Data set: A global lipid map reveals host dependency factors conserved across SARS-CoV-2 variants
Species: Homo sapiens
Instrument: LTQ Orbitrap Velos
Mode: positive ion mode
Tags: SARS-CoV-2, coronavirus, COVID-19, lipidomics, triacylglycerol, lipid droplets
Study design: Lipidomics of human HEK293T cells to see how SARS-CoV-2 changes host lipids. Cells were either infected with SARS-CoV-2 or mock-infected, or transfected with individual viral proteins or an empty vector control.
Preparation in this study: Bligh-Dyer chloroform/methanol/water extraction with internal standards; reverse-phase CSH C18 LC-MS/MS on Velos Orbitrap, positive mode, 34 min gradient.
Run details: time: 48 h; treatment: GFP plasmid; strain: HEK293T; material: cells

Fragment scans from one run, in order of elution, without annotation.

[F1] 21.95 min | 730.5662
tall, over 25% | 391.3224	392.3237	390.3148	712.6081	340.3317
medium, 5 to 25% | 341.3103	339.3483
short, up to 5% | 711.9181	184.1216	713.2748	419.3646

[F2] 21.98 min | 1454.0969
tall, over 25% | 720.6774	748.7036	614.8835	1393.1581	750.9532
medium, 5 to 25% | 819.8693	1097.8469	361.2923

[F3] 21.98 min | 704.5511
tall, over 25% | 340.2938	341.2970	339.2907
medium, 5 to 25% | 312.2636	311.2590	313.2663	365.2661	184.0727	267.2893	266.2856	563.5448	366.2684	364.2648	474.7474
short, up to 5% | 95.0857	464.8100	506.3188	196.9441	115.9156	347.6676	396.8998	90.8784	362.8577	269.1142	624.0299	188.1441	150.8431	442.4008	428.9611	265.2545	116.9531	207.0708	106.8590

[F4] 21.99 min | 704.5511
tall, over 25% | 563.5683	365.3159	364.3186	366.3180	686.6082	340.3547
medium, 5 to 25% | 393.3227	341.3482	339.3356	394.3443	392.3396	312.2685
short, up to 5% | 311.3300	313.3245	391.4099

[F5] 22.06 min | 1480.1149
tall, over 25% | 734.6164	746.7429
medium, 5 to 25% | 748.6561	762.4299	718.6858	929.8202	760.7267	719.6196	747.5940
short, up to 5% | 1436.7827	720.8149	733.6084	745.5168	736.6705	482.3968	773.7578	764.5945	1421.3696	1122.0496	729.5997	1297.1344	870.8796	886.7837	1274.0864

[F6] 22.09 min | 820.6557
tall, over 25% | 762.6757	761.6582
medium, 5 to 25% | 760.7883	679.7562	184.1188	635.8011
short, up to 5% | 802.7872	777.7222	776.7587	678.8619	763.3326	506.4026	634.7325	697.8478	637.5909

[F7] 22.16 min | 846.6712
tall, over 25% | 788.6105	661.6616	184.0441
medium, 5 to 25% | 705.6313	578.4808
short, up to 5% | 683.7931	786.6086	684.7585	508.5387	789.2937	659.5767	785.2858	506.3637

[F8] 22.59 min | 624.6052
tall, over 25% | 566.6281	548.7439	283.3140	606.0200	606.8682
medium, 5 to 25% | 356.4098	443.5302	567.4930	340.4211	313.7177	562.8593	314.9347	513.0302	437.3215	354.4102	537.7511	588.5481	323.4005	210.1110	615.9252	295.8643	273.7389	268.3139	468.7901	541.4929	552.1050	525.8472	322.6571	565.1880	367.2390	410.4652	489.3138	549.4780	358.3682	503.7195	594.5858

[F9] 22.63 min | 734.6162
tall, over 25% | 593.6149
medium, 5 to 25% | 184.0418	636.6824	555.5529	537.6147
short, up to 5% | 614.5988	494.4266	592.7077	493.4236	466.4328

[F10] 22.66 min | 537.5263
tall, over 25% | 281.2940	154.9715	225.2358	263.2824	239.2250
medium, 5 to 25% | 141.0891	169.2155	127.1348	519.7296	299.3547	137.1664	99.1120	257.3177	183.1371	123.0671	165.2086	151.1867
short, up to 5% | 179.2022	520.6664	315.3269	207.1936	279.0576	509.7010	467.4650	329.6744	518.5604	273.7588	454.4623	475.5158	397.9590	211.2028

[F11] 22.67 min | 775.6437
tall, over 25% | 184.0739
medium, 5 to 25% | 185.0777	651.5900	634.5822
short, up to 5% | 186.0787	146.9822	677.5550	650.5871	632.5713	655.5674	633.5771	732.5089	707.8141	173.8320	308.3312	658.0116	314.3570	608.7548	516.6762	684.4624	121.9089

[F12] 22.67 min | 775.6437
tall, over 25% | 634.6249	651.6593	184.0385	650.6390	717.6065
medium, 5 to 25% | 632.7255	677.6725	633.9472	733.5694	716.5677	185.1207	414.4079	757.8488	732.5674
short, up to 5% | 715.7039	385.3732	606.6730	613.5276	463.2691	629.7133	731.6484	631.6764	753.1365	393.4322	453.4219	415.4377	511.4716	492.4046	441.2654	602.2957	655.7629	592.7611	758.7170	308.3584	463.8803	493.2788

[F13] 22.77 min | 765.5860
tall, over 25% | 584.7018	262.2814	721.5754	585.6718	722.6199	641.6506	602.6705
medium, 5 to 25% | 603.6749	263.2547	586.6810	584.0342	587.6743	640.7064	386.3831
short, up to 5% | 623.6334	572.6983	264.2529	340.4202	642.6750	573.6475	624.6881	619.6400	164.0732	499.4280	400.3524

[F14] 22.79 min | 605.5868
tall, over 25% | 570.5549	299.2190	588.5213	346.3443
medium, 5 to 25% | 341.2997	569.5663
short, up to 5% | 300.3187	265.2870	585.8919	586.9483	369.3770

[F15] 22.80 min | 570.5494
tall, over 25% | 272.3064	225.1927	299.2476	254.2717
medium, 5 to 25% | 328.3591	135.0756	271.2994	149.1455	496.5354	123.0984	137.0712	151.1649
short, up to 5% | 121.0608	207.1920	172.1637	158.1619	163.1572	125.0870	514.5159	253.2905	283.2473	139.1438	327.3213	281.2710	552.5142	136.0816	144.1285	177.1516	150.1491	223.1818	153.1429	310.3448	209.2453	252.3011	165.1517

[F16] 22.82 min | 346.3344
tall, over 25% | 272.3101
medium, 5 to 25% | 135.1405	121.0957	271.2905	149.1158	96.0685	99.0992	109.0843	83.0754	82.1036	107.1284
short, up to 5% | 172.1970	114.1275	158.1765	290.3470	139.1362	163.1913	100.1072	150.1804	110.0588	151.1552	123.1559	167.0878	126.1629	125.1282	184.2079	129.0772	186.2200	168.1287	122.1481	101.1203	165.1559	144.1891	154.1564

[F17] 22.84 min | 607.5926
tall, over 25% | 495.2683	551.3303
medium, 5 to 25% | 537.3203	429.5001	390.2572	306.9256	383.9813	494.0224	138.9534	484.9812	319.8245	276.9143	175.9853

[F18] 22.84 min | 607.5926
tall, over 25% | 551.3763	572.7090	590.6345	300.3346	347.4281	348.3969
medium, 5 to 25% | 301.3002	571.9354	495.3365	346.4193	589.5618	570.4209
short, up to 5% | 343.3470	537.4989	341.2887	603.0576	321.3405	536.8502	552.0018	535.6669	534.4883	350.4112	522.4389	511.6002	566.0133	247.2954	604.7907	330.9341	253.2032	579.8817	496.1619	265.1970

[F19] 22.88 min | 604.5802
tall, over 25% | 264.2697
medium, 5 to 25% | 282.2796	252.2695
short, up to 5% | 135.1175	299.2585	340.3624	345.3304	601.7916	547.5199	586.5993	417.3035	425.8306	108.1268	106.9662	303.2790	540.2062	321.3423	166.9587	106.0305

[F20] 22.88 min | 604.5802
tall, over 25% | 569.6705	587.6185	299.2709	345.3862	586.7586
medium, 5 to 25% | 282.2866	569.0007	585.8233
short, up to 5% | 574.6849	346.0032	570.3848	265.2730	347.3154	588.3342	267.2884	567.6614	247.2639	291.2296	572.7469

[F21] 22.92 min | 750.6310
tall, over 25% | 184.0628	185.0466
medium, 5 to 25% | 186.0942
short, up to 5% | 707.6353

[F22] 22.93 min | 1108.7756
tall, over 25% | 1090.8892	604.7068
medium, 5 to 25% | 622.7584	928.8715	1076.9786	748.9178	1089.7908	946.7262	784.4768	766.7081
short, up to 5% | 1065.9351	1049.3483	770.6702	771.7065	586.7839	387.3899	1075.8777	456.1101	774.0159	858.0098	481.4839	690.8843	478.4763	885.4734	476.3718	1037.0463	936.9695

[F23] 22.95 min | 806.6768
tall, over 25% | 392.2610	415.3201
medium, 5 to 25% | 788.6186	421.3561	420.3085	665.5652	418.2971	422.4532	386.2888	497.3392
short, up to 5% | 294.3528	389.2918	748.7503	387.2415	551.4332	385.3669	390.3841	446.5333	417.3392	763.6728	747.6281	523.3888	538.2532	762.9272

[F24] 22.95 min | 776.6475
tall, over 25% | 184.0739
medium, 5 to 25% | 185.0774	733.5165	186.0782
short, up to 5% | 164.0089	635.5394	120.9664	465.2394	613.5557	125.0002

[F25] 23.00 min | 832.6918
tall, over 25% | 418.2802	691.7168	415.3036	773.5492	832.6908
medium, 5 to 25% | 647.7104	492.5180	814.5688	774.6556	772.4848	493.5094	789.6599	523.4056	788.4324	770.6718
short, up to 5% | 184.0656	447.4635	494.4185	390.3743	691.0762	605.6188	579.5134	551.4626	443.4620	320.3807	444.2222	796.6853	537.3709	797.6757	708.5905	538.3147	355.1950	565.5070	311.2694	745.5135	815.4366

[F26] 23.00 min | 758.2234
tall, over 25% | 299.0630	359.0298	149.0455	184.0740	415.0383	225.0439	355.0713	221.0852	281.0522	239.0959	167.0561
medium, 5 to 25% | 341.0190	344.9774	429.0906	285.0106	91.0577	475.0043
short, up to 5% | 223.0639	326.9668	503.1084	400.9865	164.0095	295.1044	418.9958	594.5538	146.9829	616.5375	227.0242	433.0491	324.9908	298.9972	207.0330	506.2881	367.3209	266.9999	359.0720

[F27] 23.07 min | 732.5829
tall, over 25% | 184.0741	368.3254	369.3277	367.3216
medium, 5 to 25% | 364.2604	365.2646	267.2875	266.2850	340.2935	366.2679	339.2899	341.2990	95.0856	293.2845
short, up to 5% | 573.2094	582.9464	284.2944	460.8517	369.2924	640.9695	338.6873	205.0247	235.8567	275.1571	521.3502	394.2933	315.0658	234.9993	417.7147	226.9931	140.9475	394.2484	115.1309	203.9535

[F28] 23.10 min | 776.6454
tall, over 25% | 184.0733
medium, 5 to 25% | 185.1004	186.1092
short, up to 5% | 733.7186	511.5157

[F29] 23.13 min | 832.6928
tall, over 25% | 184.0737	691.5756	774.5450	387.2930
medium, 5 to 25% | 816.1708	812.0581	332.0796	461.5106	820.0165	186.9538	300.3423	421.3680	106.1100	746.9248	190.1756	362.4096	158.0643	727.2111	127.8723	307.0819	302.0222	232.8016	117.9976

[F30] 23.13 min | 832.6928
tall, over 25% | 731.6648	774.7340	446.3610	730.6369
medium, 5 to 25% | 647.6526	691.7136	789.6063	387.3759	773.7896	814.7395	690.7695	461.9622	415.4805	385.2029	788.4713	523.3299
short, up to 5% | 497.4459	568.4447	469.4669	518.5834	392.3166	448.4164	184.1109	797.5684	811.6133	590.5639	649.6827	790.6200	815.9404	299.2125	524.5257	596.4718	696.9366	365.3933	670.6039	762.0938

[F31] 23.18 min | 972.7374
tall, over 25% | 972.7451	954.7870
medium, 5 to 25% | 630.6699	716.5203	912.6385
short, up to 5% | 264.2397	748.4907	647.8385	366.6758	695.4308	605.3766	402.4918	914.8771	689.7651	841.9922	413.2621	810.7519	953.1138	705.5198	771.8441	690.5941	871.7670	878.1542	894.9656	675.7000	226.0831	691.6754	656.8121	639.5600	290.1127	612.9315	955.7167	561.4406	516.2447

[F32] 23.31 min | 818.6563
tall, over 25% | 184.0588
medium, 5 to 25% | 185.0325
short, up to 5% | 186.0395	525.5250	758.7291

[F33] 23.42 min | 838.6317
tall, over 25% | 146.9824	655.5627	633.5842	654.6097
medium, 5 to 25% | 779.5574	778.6022	653.6061	838.6324
short, up to 5% | 467.2552	652.6031	777.6008	265.2535	184.0741	497.3023	95.0859	147.0036	534.3967	109.1015

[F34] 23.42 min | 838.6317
tall, over 25% | 779.8992	778.7758
medium, 5 to 25% | 655.6894	777.8171
short, up to 5% | 654.8686	633.7850

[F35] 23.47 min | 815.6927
tall, over 25% | 184.0353	185.1425
medium, 5 to 25% | 797.7974	796.9702
short, up to 5% | 186.1007	757.7451	653.6334	796.0901	623.5397	756.8057	690.6445	513.3018	739.1960

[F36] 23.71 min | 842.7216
tall, over 25% | 766.6780	784.6899
medium, 5 to 25% | 604.6348	184.0225	783.8388	622.6276
short, up to 5% | 782.8124	765.2306	799.6707	842.7122	657.6882	622.0239	781.6481

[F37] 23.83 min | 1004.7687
tall, over 25% | 625.5184	603.5363	402.2390	120.9664
medium, 5 to 25% | 282.2800	575.5049	723.4963	430.2706	597.4874	441.2392	577.5217	265.2531	599.5023	428.2544	304.2618	459.2494
short, up to 5% | 95.0857	135.1171	310.3112	109.1015	695.4633	97.1015	247.2424	121.1017	149.1326	111.1173	330.2772	697.4741	643.5291	123.1172	308.2951	332.2924	625.7133	322.2715	145.9987

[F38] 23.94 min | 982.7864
tall, over 25% | 308.2993	765.5797	605.6863	323.9595	184.0745	634.5779	237.7851	592.4205	815.2698	641.3695	354.9135	872.8010	852.6888	570.5016	364.7316	418.4498	233.9804	597.2626	683.4611	137.1353	121.0611	163.7991	107.8532

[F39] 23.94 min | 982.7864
tall, over 25% | 824.8362	308.2667	900.8253	923.8449	406.3877	922.9751	924.8100	640.7809	965.8794
medium, 5 to 25% | 799.8896	965.0375	950.7939	577.6918	946.6424	964.0225	954.0027	726.6165	796.8203	380.3068	698.4849	601.7616	731.7926	952.3597	715.8380	866.8639	400.2432	822.9226	925.4966	825.5714	919.7584	882.7232	765.6578	729.5651	827.5626	906.5219	858.7131

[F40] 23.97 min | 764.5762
tall, over 25% | 640.6029	146.9824
short, up to 5% | 184.0737	600.6099	618.6199	335.3316
